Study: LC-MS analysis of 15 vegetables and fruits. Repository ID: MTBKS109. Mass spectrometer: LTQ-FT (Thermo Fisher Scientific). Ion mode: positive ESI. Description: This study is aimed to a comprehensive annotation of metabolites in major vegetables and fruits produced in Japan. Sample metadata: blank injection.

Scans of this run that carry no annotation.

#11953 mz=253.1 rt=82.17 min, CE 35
| m/z | rel. int. |
|---|---|
| 129.0 | 109 |
| 150.9 | 999 |
| 152.0 | 51 |
| 165.0 | 85 |
| 168.9 | 57 |
| 182.1 | 39 |
| 183.1 | 51 |
| 195.1 | 41 |
| 197.0 | 81 |
| 207.0 | 41 |
| 211.1 | 74 |
| 217.2 | 77 |
| 225.2 | 151 |
| 232.4 | 43 |
| 235.1 | 254 |
| 238.0 | 156 |
| 239.2 | 41 |
| 253.1 | 549 |

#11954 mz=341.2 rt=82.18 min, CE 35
| m/z | rel. int. |
|---|---|
| 307.3 | 79 |
| 325.3 | 999 |

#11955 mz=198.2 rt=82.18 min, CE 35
| m/z | rel. int. |
|---|---|
| 68.9 | 467 |
| 72.0 | 163 |
| 78.9 | 187 |
| 80.8 | 559 |
| 82.9 | 999 |
| 86.0 | 259 |
| 92.9 | 420 |
| 94.9 | 514 |
| 97.0 | 941 |
| 99.9 | 408 |
| 106.9 | 631 |
| 110.9 | 276 |
| 114.0 | 305 |
| 121.0 | 492 |
| 125.0 | 181 |
| 128.1 | 217 |
| 156.1 | 232 |
| 180.1 | 193 |

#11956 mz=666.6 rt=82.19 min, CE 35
| m/z | rel. int. |
|---|---|
| 197.2 | 315 |
| 254.6 | 272 |
| 297.3 | 175 |
| 304.1 | 234 |
| 363.2 | 165 |
| 403.4 | 161 |
| 414.5 | 183 |
| 439.6 | 177 |
| 465.8 | 148 |
| 476.5 | 310 |
| 520.3 | 276 |
| 523.3 | 233 |
| 603.2 | 216 |
| 630.0 | 151 |
| 630.7 | 394 |
| 648.0 | 999 |
| 649.3 | 858 |
| 666.7 | 219 |

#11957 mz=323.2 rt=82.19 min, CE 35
| m/z | rel. int. |
|---|---|
| 120.9 | 61 |
| 140.9 | 44 |
| 149.1 | 39 |
| 163.0 | 44 |
| 169.1 | 64 |
| 171.0 | 45 |
| 181.1 | 41 |
| 182.9 | 53 |
| 197.1 | 45 |
| 211.9 | 73 |
| 227.2 | 37 |
| 245.1 | 52 |
| 247.3 | 97 |
| 265.0 | 76 |
| 268.2 | 999 |
| 277.3 | 51 |
| 287.2 | 68 |
| 305.3 | 388 |

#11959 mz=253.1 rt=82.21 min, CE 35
| m/z | rel. int. |
|---|---|
| 129.0 | 92 |
| 135.1 | 36 |
| 150.9 | 999 |
| 152.0 | 55 |
| 167.0 | 36 |
| 168.9 | 44 |
| 179.1 | 43 |
| 195.0 | 66 |
| 197.2 | 83 |
| 207.1 | 43 |
| 211.0 | 62 |
| 225.0 | 186 |
| 235.2 | 235 |
| 238.1 | 199 |
| 253.1 | 408 |

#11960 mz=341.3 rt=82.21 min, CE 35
| m/z | rel. int. |
|---|---|
| 307.1 | 59 |
| 325.2 | 999 |

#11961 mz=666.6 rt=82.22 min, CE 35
| m/z | rel. int. |
|---|---|
| 313.1 | 191 |
| 347.4 | 299 |
| 385.2 | 168 |
| 433.1 | 276 |
| 437.3 | 316 |
| 462.7 | 382 |
| 481.0 | 239 |
| 520.0 | 165 |
| 538.6 | 265 |
| 540.1 | 537 |
| 558.2 | 334 |
| 620.2 | 663 |
| 631.8 | 315 |
| 635.2 | 162 |
| 647.8 | 999 |
| 648.5 | 632 |
| 649.3 | 547 |
| 663.8 | 385 |

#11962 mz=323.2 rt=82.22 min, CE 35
| m/z | rel. int. |
|---|---|
| 111.0 | 46 |
| 135.0 | 77 |
| 144.8 | 56 |
| 149.0 | 81 |
| 151.1 | 52 |
| 163.1 | 65 |
| 169.0 | 68 |
| 171.1 | 66 |
| 245.1 | 88 |
| 247.2 | 73 |
| 263.3 | 48 |
| 268.1 | 999 |
| 277.2 | 64 |
| 287.2 | 65 |
| 295.2 | 56 |
| 305.2 | 373 |
| 308.3 | 50 |
| 313.8 | 51 |

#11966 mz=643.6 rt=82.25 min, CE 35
| m/z | rel. int. |
|---|---|
| 206.6 | 271 |
| 283.2 | 282 |
| 335.6 | 999 |
| 401.3 | 332 |
| 429.7 | 389 |
| 437.2 | 281 |
| 501.0 | 677 |
| 503.2 | 456 |
| 506.1 | 284 |
| 513.3 | 254 |
| 569.4 | 555 |
| 597.5 | 278 |
| 605.9 | 497 |
| 610.8 | 398 |
| 625.0 | 507 |
| 625.8 | 942 |
| 634.6 | 373 |
| 643.4 | 532 |

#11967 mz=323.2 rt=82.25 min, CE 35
| m/z | rel. int. |
|---|---|
| 107.0 | 60 |
| 109.1 | 77 |
| 121.1 | 90 |
| 134.9 | 73 |
| 147.0 | 60 |
| 167.1 | 64 |
| 169.0 | 101 |
| 171.1 | 66 |
| 183.1 | 60 |
| 223.0 | 77 |
| 245.3 | 130 |
| 247.2 | 107 |
| 267.3 | 93 |
| 268.1 | 999 |
| 277.0 | 102 |
| 287.4 | 84 |
| 305.2 | 603 |
| 308.2 | 100 |

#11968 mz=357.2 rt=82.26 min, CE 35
| m/z | rel. int. |
|---|---|
| 283.1 | 41 |
| 311.2 | 45 |
| 315.9 | 53 |
| 321.2 | 76 |
| 325.3 | 40 |
| 339.2 | 999 |

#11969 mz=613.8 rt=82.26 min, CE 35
| m/z | rel. int. |
|---|---|
| 208.0 | 283 |
| 305.5 | 855 |
| 306.5 | 410 |
| 307.4 | 527 |
| 311.4 | 240 |
| 349.2 | 320 |
| 374.5 | 304 |
| 381.4 | 329 |
| 415.2 | 294 |
| 455.2 | 765 |
| 524.8 | 245 |
| 565.6 | 268 |
| 568.0 | 421 |
| 569.4 | 220 |
| 595.3 | 806 |
| 596.1 | 999 |
| 596.9 | 230 |
| 613.5 | 268 |

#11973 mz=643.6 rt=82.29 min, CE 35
| m/z | rel. int. |
|---|---|
| 208.0 | 198 |
| 220.9 | 365 |
| 228.5 | 213 |
| 283.1 | 368 |
| 335.3 | 999 |
| 336.8 | 240 |
| 371.3 | 186 |
| 383.2 | 179 |
| 411.4 | 192 |
| 458.5 | 190 |
| 509.3 | 301 |
| 522.4 | 179 |
| 525.2 | 166 |
| 582.5 | 173 |
| 584.3 | 414 |
| 597.1 | 388 |
| 615.2 | 392 |
| 625.2 | 920 |

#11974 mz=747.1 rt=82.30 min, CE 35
| m/z | rel. int. |
|---|---|
| 265.1 | 242 |
| 375.7 | 189 |
| 403.1 | 163 |
| 415.3 | 363 |
| 497.4 | 247 |
| 539.6 | 166 |
| 547.9 | 598 |
| 599.5 | 223 |
| 604.5 | 235 |
| 620.2 | 234 |
| 648.3 | 159 |
| 667.3 | 189 |
| 673.2 | 246 |
| 704.7 | 317 |
| 710.3 | 137 |
| 715.7 | 152 |
| 728.6 | 999 |
| 738.7 | 387 |

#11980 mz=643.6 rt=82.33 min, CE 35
| m/z | rel. int. |
|---|---|
| 308.5 | 113 |
| 326.9 | 80 |
| 335.3 | 999 |
| 336.3 | 247 |
| 357.0 | 92 |
| 380.8 | 134 |
| 397.7 | 220 |
| 475.8 | 124 |
| 519.2 | 85 |
| 562.2 | 126 |
| 597.2 | 228 |
| 608.1 | 110 |
| 612.0 | 103 |
| 620.1 | 157 |
| 624.9 | 242 |
| 625.6 | 347 |
| 641.9 | 208 |
| 643.6 | 152 |

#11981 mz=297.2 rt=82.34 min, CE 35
| m/z | rel. int. |
|---|---|
| 197.1 | 43 |
| 219.1 | 32 |
| 237.1 | 35 |
| 239.1 | 123 |
| 261.1 | 77 |
| 279.2 | 999 |
| 281.0 | 130 |

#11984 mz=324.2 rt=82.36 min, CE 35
| m/z | rel. int. |
|---|---|
| 212.0 | 34 |
| 268.1 | 999 |

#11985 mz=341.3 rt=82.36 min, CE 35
| m/z | rel. int. |
|---|---|
| 248.2 | 37 |
| 324.2 | 999 |

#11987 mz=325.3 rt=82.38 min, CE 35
| m/z | rel. int. |
|---|---|
| 157.0 | 36 |
| 169.0 | 36 |
| 170.9 | 33 |
| 213.1 | 50 |
| 225.1 | 36 |
| 247.2 | 131 |
| 267.0 | 48 |
| 268.1 | 303 |
| 269.2 | 999 |
| 279.2 | 37 |
| 289.1 | 48 |
| 307.2 | 397 |
| 308.3 | 36 |

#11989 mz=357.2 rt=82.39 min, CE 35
| m/z | rel. int. |
|---|---|
| 251.2 | 117 |
| 265.2 | 52 |
| 323.3 | 37 |
| 341.1 | 999 |

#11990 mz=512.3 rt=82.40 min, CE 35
| m/z | rel. int. |
|---|---|
| 245.2 | 81 |
| 288.2 | 150 |
| 298.3 | 103 |
| 358.2 | 112 |
| 377.4 | 123 |
| 419.5 | 244 |
| 431.2 | 82 |
| 435.3 | 106 |
| 448.4 | 105 |
| 452.3 | 250 |
| 457.3 | 158 |
| 463.2 | 110 |
| 465.9 | 149 |
| 467.0 | 163 |
| 477.4 | 112 |
| 494.7 | 999 |
| 495.4 | 272 |
| 503.8 | 157 |

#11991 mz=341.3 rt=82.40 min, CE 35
| m/z | rel. int. |
|---|---|
| 248.3 | 63 |
| 306.3 | 38 |
| 324.2 | 999 |

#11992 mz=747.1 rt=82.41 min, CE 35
| m/z | rel. int. |
|---|---|
| 339.3 | 261 |
| 363.3 | 260 |
| 397.5 | 584 |
| 403.3 | 224 |
| 439.1 | 269 |
| 441.1 | 249 |
| 459.1 | 287 |
| 463.2 | 208 |
| 538.6 | 365 |
| 641.2 | 229 |
| 658.2 | 401 |
| 679.4 | 267 |
| 710.3 | 646 |
| 711.2 | 455 |
| 718.7 | 273 |
| 723.8 | 419 |
| 728.3 | 756 |
| 729.3 | 999 |

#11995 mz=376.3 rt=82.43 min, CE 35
| m/z | rel. int. |
|---|---|
| 156.7 | 117 |
| 208.2 | 108 |
| 225.9 | 215 |
| 226.6 | 104 |
| 289.1 | 130 |
| 291.2 | 147 |
| 301.1 | 130 |
| 308.3 | 210 |
| 327.4 | 159 |
| 332.2 | 150 |
| 334.8 | 106 |
| 335.7 | 109 |
| 340.6 | 225 |
| 341.4 | 836 |
| 345.1 | 327 |
| 355.3 | 168 |
| 358.3 | 672 |
| 359.1 | 999 |

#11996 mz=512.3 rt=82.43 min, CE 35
| m/z | rel. int. |
|---|---|
| 259.7 | 109 |
| 264.6 | 223 |
| 279.4 | 113 |
| 283.3 | 202 |
| 336.1 | 121 |
| 341.1 | 117 |
| 423.6 | 184 |
| 431.2 | 101 |
| 466.0 | 133 |
| 467.3 | 131 |
| 470.7 | 100 |
| 476.4 | 258 |
| 481.2 | 107 |
| 483.6 | 156 |
| 493.2 | 141 |
| 494.3 | 165 |
| 495.3 | 999 |
| 503.4 | 241 |

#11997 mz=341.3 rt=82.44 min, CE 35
| m/z | rel. int. |
|---|---|
| 121.0 | 34 |
| 248.2 | 35 |
| 296.2 | 35 |
| 306.4 | 37 |
| 324.2 | 999 |

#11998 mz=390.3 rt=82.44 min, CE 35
| m/z | rel. int. |
|---|---|
| 341.2 | 999 |
| 359.2 | 54 |
| 373.1 | 31 |

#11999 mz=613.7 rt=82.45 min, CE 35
| m/z | rel. int. |
|---|---|
| 265.0 | 216 |
| 305.2 | 102 |
| 307.3 | 391 |
| 308.3 | 108 |
| 309.6 | 239 |
| 349.5 | 117 |
| 374.4 | 97 |
| 381.0 | 111 |
| 387.1 | 186 |
| 415.1 | 211 |
| 439.4 | 313 |
| 467.3 | 167 |
| 472.1 | 120 |
| 528.5 | 235 |
| 567.4 | 139 |
| 595.5 | 999 |
| 596.3 | 352 |
| 613.5 | 168 |

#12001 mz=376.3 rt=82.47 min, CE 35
| m/z | rel. int. |
|---|---|
| 144.7 | 75 |
| 226.3 | 141 |
| 235.2 | 144 |
| 238.4 | 82 |
| 305.3 | 242 |
| 308.3 | 157 |
| 309.1 | 98 |
| 324.8 | 143 |
| 326.2 | 78 |
| 327.1 | 337 |
| 330.4 | 102 |
| 332.3 | 134 |
| 341.2 | 999 |
| 345.0 | 87 |
| 348.0 | 70 |
| 357.4 | 89 |
| 358.3 | 612 |
| 359.2 | 522 |

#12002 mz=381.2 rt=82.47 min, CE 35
| m/z | rel. int. |
|---|---|
| 308.2 | 211 |
| 363.3 | 999 |
| 364.3 | 61 |
| 372.1 | 50 |

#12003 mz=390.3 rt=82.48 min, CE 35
| m/z | rel. int. |
|---|---|
| 341.2 | 999 |
| 358.9 | 73 |
| 372.1 | 32 |
| 373.2 | 32 |

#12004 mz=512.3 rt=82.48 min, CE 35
| m/z | rel. int. |
|---|---|
| 220.6 | 74 |
| 256.4 | 171 |
| 279.0 | 100 |
| 297.4 | 91 |
| 325.8 | 101 |
| 355.0 | 324 |
| 398.3 | 139 |
| 415.3 | 113 |
| 431.3 | 129 |
| 439.2 | 155 |
| 441.1 | 83 |
| 450.2 | 78 |
| 466.4 | 77 |
| 471.0 | 132 |
| 476.6 | 137 |
| 494.4 | 593 |
| 495.2 | 999 |
| 495.9 | 95 |

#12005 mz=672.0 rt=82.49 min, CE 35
| m/z | rel. int. |
|---|---|
| 265.4 | 383 |
| 278.9 | 339 |
| 381.0 | 347 |
| 467.1 | 487 |
| 526.8 | 640 |
| 530.3 | 537 |
| 531.2 | 473 |
| 545.9 | 508 |
| 571.1 | 579 |
| 612.4 | 353 |
| 620.7 | 467 |
| 625.2 | 437 |
| 626.1 | 714 |
| 630.6 | 350 |
| 636.2 | 387 |
| 639.9 | 770 |
| 653.2 | 999 |
| 654.2 | 301 |

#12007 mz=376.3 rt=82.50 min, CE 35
| m/z | rel. int. |
|---|---|
| 126.7 | 82 |
| 155.1 | 94 |
| 226.1 | 193 |
| 257.0 | 129 |
| 269.1 | 181 |
| 305.3 | 289 |
| 313.4 | 62 |
| 314.4 | 102 |
| 326.3 | 78 |
| 327.2 | 216 |
| 332.4 | 69 |
| 334.9 | 120 |
| 340.3 | 59 |
| 341.2 | 999 |
| 345.2 | 58 |
| 348.0 | 120 |
| 358.3 | 273 |
| 359.1 | 476 |

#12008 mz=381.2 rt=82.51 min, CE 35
| m/z | rel. int. |
|---|---|
| 308.3 | 292 |
| 335.2 | 38 |
| 363.2 | 999 |

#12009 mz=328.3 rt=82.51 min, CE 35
| m/z | rel. int. |
|---|---|
| 129.9 | 36 |
| 214.1 | 41 |
| 228.1 | 50 |
| 250.2 | 59 |
| 282.2 | 108 |
| 292.3 | 62 |
| 310.2 | 999 |
| 311.0 | 49 |

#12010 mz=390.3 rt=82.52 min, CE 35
| m/z | rel. int. |
|---|---|
| 341.2 | 999 |
| 358.9 | 89 |
| 372.3 | 49 |

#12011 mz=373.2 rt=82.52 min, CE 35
| m/z | rel. int. |
|---|---|
| 120.7 | 175 |
| 204.8 | 66 |
| 257.5 | 51 |
| 265.3 | 60 |
| 279.2 | 202 |
| 281.3 | 79 |
| 284.2 | 70 |
| 286.0 | 51 |
| 313.3 | 50 |
| 319.2 | 64 |
| 327.2 | 81 |
| 332.1 | 53 |
| 337.3 | 203 |
| 354.2 | 202 |
| 355.2 | 999 |
| 356.2 | 105 |
| 357.1 | 116 |
| 364.8 | 188 |

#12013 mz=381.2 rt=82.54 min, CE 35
| m/z | rel. int. |
|---|---|
| 308.4 | 252 |
| 339.8 | 40 |
| 363.2 | 999 |
| 364.3 | 86 |

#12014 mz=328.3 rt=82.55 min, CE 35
| m/z | rel. int. |
|---|---|
| 155.0 | 32 |
| 155.9 | 38 |
| 169.8 | 30 |
| 214.2 | 44 |
| 228.2 | 42 |
| 250.1 | 73 |
| 279.3 | 39 |
| 282.2 | 76 |
| 310.2 | 999 |
| 311.1 | 63 |

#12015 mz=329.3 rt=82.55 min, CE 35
| m/z | rel. int. |
|---|---|
| 121.0 | 39 |
| 122.9 | 36 |
| 179.0 | 33 |
| 215.1 | 49 |
| 227.2 | 36 |
| 229.1 | 100 |
| 250.8 | 173 |
| 253.0 | 132 |
| 254.9 | 65 |
| 269.1 | 35 |
| 283.1 | 73 |
| 293.3 | 68 |
| 301.0 | 31 |
| 310.1 | 34 |
| 311.2 | 999 |
| 311.9 | 73 |
| 314.7 | 34 |
| 319.8 | 66 |

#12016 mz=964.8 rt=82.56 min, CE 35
| m/z | rel. int. |
|---|---|
| 295.1 | 213 |
| 341.3 | 314 |
| 407.0 | 532 |
| 478.3 | 140 |
| 834.4 | 601 |
| 864.7 | 999 |
| 945.0 | 404 |
| 946.5 | 915 |
| 965.0 | 180 |

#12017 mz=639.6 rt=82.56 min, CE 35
| m/z | rel. int. |
|---|---|
| 387.3 | 196 |
| 389.2 | 650 |
| 406.7 | 353 |
| 409.4 | 118 |
| 422.9 | 116 |
| 455.8 | 120 |
| 465.1 | 110 |
| 497.4 | 203 |
| 545.5 | 188 |
| 549.1 | 121 |
| 567.4 | 112 |
| 579.4 | 257 |
| 593.4 | 146 |
| 603.6 | 228 |
| 607.3 | 128 |
| 611.4 | 155 |
| 621.3 | 999 |
| 622.3 | 167 |

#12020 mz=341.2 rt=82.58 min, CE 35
| m/z | rel. int. |
|---|---|
| 307.3 | 68 |
| 325.2 | 999 |

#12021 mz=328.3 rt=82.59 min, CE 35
| m/z | rel. int. |
|---|---|
| 129.0 | 30 |
| 214.2 | 56 |
| 250.1 | 64 |
| 282.2 | 80 |
| 300.4 | 30 |
| 310.2 | 999 |
| 310.9 | 59 |

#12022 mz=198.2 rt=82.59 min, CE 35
| m/z | rel. int. |
|---|---|
| 66.9 | 174 |
| 68.8 | 360 |
| 71.9 | 170 |
| 78.9 | 194 |
| 80.9 | 484 |
| 82.9 | 769 |
| 85.8 | 200 |
| 92.9 | 394 |
| 94.9 | 466 |
| 96.8 | 999 |
| 99.9 | 292 |
| 106.9 | 663 |
| 111.0 | 350 |
| 113.9 | 245 |
| 121.0 | 514 |
| 125.0 | 193 |
| 128.0 | 297 |
| 180.1 | 207 |

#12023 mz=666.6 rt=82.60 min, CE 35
| m/z | rel. int. |
|---|---|
| 215.4 | 143 |
| 221.2 | 193 |
| 341.4 | 239 |
| 382.1 | 312 |
| 383.4 | 101 |
| 388.4 | 224 |
| 421.1 | 312 |
| 522.3 | 170 |
| 562.4 | 351 |
| 565.4 | 199 |
| 599.4 | 171 |
| 616.9 | 127 |
| 621.2 | 140 |
| 624.4 | 280 |
| 626.0 | 120 |
| 630.2 | 114 |
| 648.5 | 999 |
| 649.5 | 503 |

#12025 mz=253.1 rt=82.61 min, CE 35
| m/z | rel. int. |
|---|---|
| 102.9 | 36 |
| 123.1 | 42 |
| 128.9 | 88 |
| 151.0 | 999 |
| 152.0 | 37 |
| 169.1 | 34 |
| 179.0 | 41 |
| 195.1 | 56 |
| 197.1 | 77 |
| 211.2 | 78 |
| 225.1 | 145 |
| 235.2 | 247 |
| 238.1 | 182 |
| 253.0 | 452 |

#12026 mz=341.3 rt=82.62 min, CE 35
| m/z | rel. int. |
|---|---|
| 307.3 | 61 |
| 325.3 | 999 |

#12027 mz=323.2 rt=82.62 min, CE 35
| m/z | rel. int. |
|---|---|
| 107.0 | 54 |
| 121.0 | 69 |
| 128.9 | 54 |
| 134.9 | 70 |
| 149.0 | 97 |
| 157.0 | 69 |
| 169.0 | 69 |
| 183.1 | 93 |
| 197.0 | 52 |
| 213.1 | 60 |
| 245.1 | 158 |
| 247.1 | 89 |
| 267.5 | 132 |
| 268.2 | 999 |
| 277.1 | 75 |
| 287.2 | 68 |
| 305.3 | 559 |
| 308.3 | 54 |

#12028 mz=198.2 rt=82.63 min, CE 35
| m/z | rel. int. |
|---|---|
| 66.9 | 170 |
| 68.9 | 438 |
| 71.9 | 234 |
| 78.9 | 197 |
| 80.8 | 532 |
| 83.0 | 816 |
| 86.0 | 210 |
| 92.9 | 424 |
| 94.9 | 408 |
| 96.9 | 999 |
| 99.9 | 391 |
| 107.0 | 481 |
| 111.0 | 380 |
| 113.9 | 350 |
| 121.0 | 519 |
| 125.0 | 204 |
| 128.0 | 176 |
| 180.1 | 243 |

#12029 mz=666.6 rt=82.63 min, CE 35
| m/z | rel. int. |
|---|---|
| 323.3 | 229 |
| 395.4 | 148 |
| 397.4 | 192 |
| 417.1 | 385 |
| 438.0 | 231 |
| 456.9 | 342 |
| 482.5 | 206 |
| 488.5 | 193 |
| 538.3 | 168 |
| 550.5 | 250 |
| 585.6 | 190 |
| 592.4 | 183 |
| 606.3 | 238 |
| 627.8 | 243 |
| 630.3 | 168 |
| 648.5 | 999 |
| 649.3 | 399 |
| 666.8 | 206 |

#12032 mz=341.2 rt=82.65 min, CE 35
| m/z | rel. int. |
|---|---|
| 307.2 | 76 |
| 325.2 | 999 |

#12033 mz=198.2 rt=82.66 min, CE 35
| m/z | rel. int. |
|---|---|
| 68.8 | 397 |
| 71.9 | 197 |
| 78.9 | 205 |
| 80.8 | 402 |
| 82.8 | 876 |
| 85.9 | 219 |
| 92.9 | 430 |
| 94.9 | 426 |
| 96.9 | 999 |
| 99.9 | 333 |
| 106.9 | 568 |
| 110.9 | 290 |
| 114.0 | 240 |
| 121.0 | 526 |
| 128.0 | 273 |
| 155.9 | 164 |
| 163.0 | 160 |
| 180.1 | 198 |

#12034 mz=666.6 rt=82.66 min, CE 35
| m/z | rel. int. |
|---|---|
| 256.1 | 409 |
| 292.0 | 266 |
| 313.0 | 275 |
| 376.0 | 310 |
| 379.0 | 398 |
| 401.4 | 291 |
| 452.5 | 266 |
| 467.6 | 511 |
| 479.3 | 292 |
| 501.2 | 245 |
| 562.3 | 297 |
| 607.4 | 638 |
| 620.0 | 537 |
| 621.3 | 509 |
| 629.1 | 407 |
| 648.0 | 579 |
| 649.3 | 999 |
| 650.7 | 329 |

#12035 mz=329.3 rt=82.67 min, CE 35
| m/z | rel. int. |
|---|---|
| 131.0 | 42 |
| 144.9 | 45 |
| 146.5 | 32 |
| 174.8 | 52 |
| 215.1 | 41 |
| 229.2 | 36 |
| 251.0 | 97 |
| 252.8 | 129 |
| 255.0 | 81 |
| 269.0 | 69 |
| 283.0 | 74 |
| 287.9 | 64 |
| 297.3 | 67 |
| 301.3 | 51 |
| 311.1 | 999 |
| 312.1 | 52 |
| 320.2 | 32 |
| 329.0 | 52 |

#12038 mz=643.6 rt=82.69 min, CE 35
| m/z | rel. int. |
|---|---|
| 332.6 | 159 |
| 335.4 | 999 |
| 336.5 | 231 |
| 349.4 | 152 |
| 351.0 | 310 |
| 357.9 | 164 |
| 369.1 | 201 |
| 423.4 | 369 |
| 435.7 | 179 |
| 464.0 | 245 |
| 497.2 | 168 |
| 584.5 | 183 |
| 585.3 | 180 |
| 597.5 | 189 |
| 625.0 | 564 |
| 625.9 | 511 |
| 634.3 | 197 |
| 643.9 | 220 |

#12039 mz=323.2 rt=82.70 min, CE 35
| m/z | rel. int. |
|---|---|
| 118.8 | 74 |
| 135.0 | 88 |
| 140.9 | 51 |
| 149.0 | 76 |
| 168.8 | 85 |
| 171.0 | 51 |
| 183.0 | 79 |
| 195.0 | 58 |
| 197.1 | 67 |
| 235.2 | 53 |
| 245.2 | 82 |
| 247.2 | 162 |
| 265.2 | 63 |
| 268.1 | 999 |
| 277.2 | 71 |
| 287.2 | 93 |
| 305.3 | 517 |
| 308.1 | 50 |

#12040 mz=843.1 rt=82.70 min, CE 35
| m/z | rel. int. |
|---|---|
| 389.2 | 187 |
| 419.2 | 98 |
| 425.3 | 218 |
| 506.1 | 214 |
| 527.7 | 108 |
| 569.1 | 159 |
| 599.2 | 139 |
| 637.2 | 93 |
| 679.4 | 212 |
| 753.3 | 118 |
| 755.3 | 264 |
| 783.6 | 161 |
| 797.6 | 143 |
| 807.4 | 333 |
| 808.4 | 117 |
| 812.4 | 999 |
| 824.4 | 102 |
| 825.3 | 715 |

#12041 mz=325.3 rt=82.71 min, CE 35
| m/z | rel. int. |
|---|---|
| 170.9 | 31 |
| 213.1 | 49 |
| 247.2 | 100 |
| 268.2 | 290 |
| 269.1 | 999 |
| 279.2 | 39 |
| 283.2 | 35 |
| 289.2 | 47 |
| 307.3 | 349 |
| 308.3 | 38 |

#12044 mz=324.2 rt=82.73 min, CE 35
| m/z | rel. int. |
|---|---|
| 268.1 | 999 |

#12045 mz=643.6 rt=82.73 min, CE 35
| m/z | rel. int. |
|---|---|
| 252.1 | 382 |
| 291.0 | 258 |
| 325.1 | 227 |
| 335.5 | 999 |
| 336.5 | 510 |
| 363.3 | 233 |
| 379.4 | 316 |
| 411.3 | 224 |
| 439.7 | 676 |
| 459.3 | 311 |
| 513.3 | 226 |
| 525.5 | 272 |
| 546.0 | 251 |
| 600.0 | 351 |
| 606.9 | 240 |
| 626.3 | 624 |
| 634.6 | 457 |
| 643.4 | 751 |

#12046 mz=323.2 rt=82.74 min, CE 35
| m/z | rel. int. |
|---|---|
| 107.0 | 60 |
| 135.1 | 67 |
| 140.9 | 48 |
| 149.1 | 52 |
| 156.9 | 45 |
| 171.0 | 50 |
| 183.1 | 70 |
| 185.0 | 67 |
| 205.3 | 59 |
| 213.1 | 49 |
| 245.3 | 65 |
| 247.2 | 81 |
| 263.2 | 52 |
| 265.1 | 45 |
| 268.0 | 999 |
| 287.1 | 78 |
| 295.3 | 60 |
| 305.2 | 523 |

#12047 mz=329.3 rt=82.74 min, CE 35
| m/z | rel. int. |
|---|---|
| 111.0 | 38 |
| 145.0 | 43 |
| 177.0 | 34 |
| 229.1 | 48 |
| 249.2 | 42 |
| 250.5 | 40 |
| 251.1 | 42 |
| 252.9 | 245 |
| 255.0 | 102 |
| 283.1 | 41 |
| 287.7 | 40 |
| 297.2 | 45 |
| 311.2 | 999 |
| 312.1 | 35 |
| 320.1 | 33 |

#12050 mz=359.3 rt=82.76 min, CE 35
| m/z | rel. int. |
|---|---|
| 247.2 | 31 |
| 251.3 | 133 |
| 265.2 | 77 |
| 323.2 | 43 |
| 341.1 | 999 |

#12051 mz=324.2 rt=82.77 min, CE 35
| m/z | rel. int. |
|---|---|
| 268.1 | 999 |

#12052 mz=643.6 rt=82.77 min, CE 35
| m/z | rel. int. |
|---|---|
| 193.2 | 94 |
| 293.3 | 119 |
| 322.9 | 100 |
| 335.5 | 999 |
| 336.5 | 249 |
| 355.1 | 127 |
| 392.1 | 100 |
| 413.4 | 95 |
| 443.5 | 175 |
| 467.6 | 115 |
| 504.2 | 126 |
| 507.3 | 127 |
| 584.2 | 96 |
| 599.3 | 166 |
| 602.4 | 127 |
| 625.3 | 810 |
| 626.0 | 144 |
| 643.6 | 394 |

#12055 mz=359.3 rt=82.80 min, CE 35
| m/z | rel. int. |
|---|---|
| 251.2 | 194 |
| 265.2 | 122 |
| 299.7 | 37 |
| 323.1 | 91 |
| 341.2 | 999 |
| 344.2 | 44 |

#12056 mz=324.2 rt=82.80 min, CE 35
| m/z | rel. int. |
|---|---|
| 212.1 | 44 |
| 268.1 | 999 |

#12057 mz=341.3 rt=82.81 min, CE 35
| m/z | rel. int. |
|---|---|
| 248.2 | 34 |
| 293.2 | 45 |
| 306.2 | 34 |
| 324.2 | 999 |

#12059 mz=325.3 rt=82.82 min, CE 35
| m/z | rel. int. |
|---|---|
| 143.0 | 47 |
| 171.0 | 52 |
| 213.1 | 43 |
| 247.3 | 121 |
| 267.5 | 48 |
| 268.2 | 244 |
| 269.1 | 999 |
| 289.1 | 47 |
| 297.2 | 31 |
| 307.1 | 378 |

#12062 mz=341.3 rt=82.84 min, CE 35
| m/z | rel. int. |
|---|---|
| 248.3 | 38 |
| 293.1 | 37 |
| 324.2 | 999 |

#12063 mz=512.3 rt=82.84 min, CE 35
| m/z | rel. int. |
|---|---|
| 177.0 | 118 |
| 278.8 | 132 |
| 293.1 | 126 |
| 326.9 | 130 |
| 350.0 | 106 |
| 362.9 | 125 |
| 373.0 | 99 |
| 397.6 | 134 |
| 466.2 | 159 |
| 470.0 | 138 |
| 476.1 | 664 |
| 479.3 | 102 |
| 481.3 | 164 |
| 490.3 | 208 |
| 493.7 | 406 |
| 494.9 | 999 |
| 495.6 | 236 |
| 502.6 | 181 |
